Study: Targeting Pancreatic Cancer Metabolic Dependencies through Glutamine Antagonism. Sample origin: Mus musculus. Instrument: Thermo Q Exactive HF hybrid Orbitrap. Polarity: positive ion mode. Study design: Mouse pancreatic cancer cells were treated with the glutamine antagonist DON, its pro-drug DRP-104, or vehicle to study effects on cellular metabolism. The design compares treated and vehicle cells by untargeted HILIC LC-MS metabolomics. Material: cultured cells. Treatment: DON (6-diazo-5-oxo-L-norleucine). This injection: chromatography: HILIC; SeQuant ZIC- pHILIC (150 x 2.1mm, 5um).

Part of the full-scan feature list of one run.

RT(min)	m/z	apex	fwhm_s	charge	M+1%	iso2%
20.10	100.076	4.6e4	102	-	-	-
20.10	487.948	3.9e4	8	-	-	-
20.10	193.134	3.5e4	29	-	-	-
20.13	212.039	7.5e4	34	-	-	-
20.13	139.050	3.6e4	176	-	-	-
20.13	621.441	3.5e4	17	-	-	-
20.15	121.986	9.3e4	12	-	-	-
20.15	121.963	6.9e4	11	-	-	-
20.15	78.072	5.7e4	7	-	-	-
20.15	78.081	5.0e4	9	-	-	-
20.15	175.203	3.4e4	30	-	-	-
20.17	78.061	5.4e4	14	-	-	-
20.17	75.076	5.3e4	8	-	-	-
20.17	212.033	4.9e4	23	-	-	-
20.17	167.116	3.5e4	26	-	-	-
20.19	121.966	1.3e5	11	-	-	-
20.19	186.133	1.1e5	30	-	-	-
20.19	219.082	1.0e5	23	-	-	-
20.19	121.987	8.9e4	6	-	-	-
20.19	185.172	8.8e4	14	-	-	-
20.19	228.196	7.4e4	223	-	-	-
20.19	78.060	6.6e4	6	-	-	-
20.19	78.083	6.4e4	11	-	-	-
20.19	229.117	5.2e4	24	-	-	-
20.21	185.081	1.2e5	13	-	-	-
20.21	229.091	1.1e5	20	-	-	-
20.21	487.956	5.3e4	20	-	-	-
20.21	157.108	3.9e4	28	-	-	-
20.23	75.076	6.6e4	11	-	-	-
20.23	70.066	6.0e4	10	-	-	-
20.23	175.075	5.7e4	29	-	-	-
20.26	116.071	2.9e5	39	-	-	-
20.26	122.084	1.8e5	30	-	-	-
20.26	177.123	1.1e5	30	-	-	-
20.26	78.083	7.4e4	8	-	-	-
20.26	122.010	7.4e4	17	-	-	-
20.26	219.108	5.3e4	26	-	-	-
20.26	146.165	4.9e4	156	-	-	-
20.26	96.064	3.6e4	107	-	-	-
20.26	280.263	3.4e4	178	-	-	-
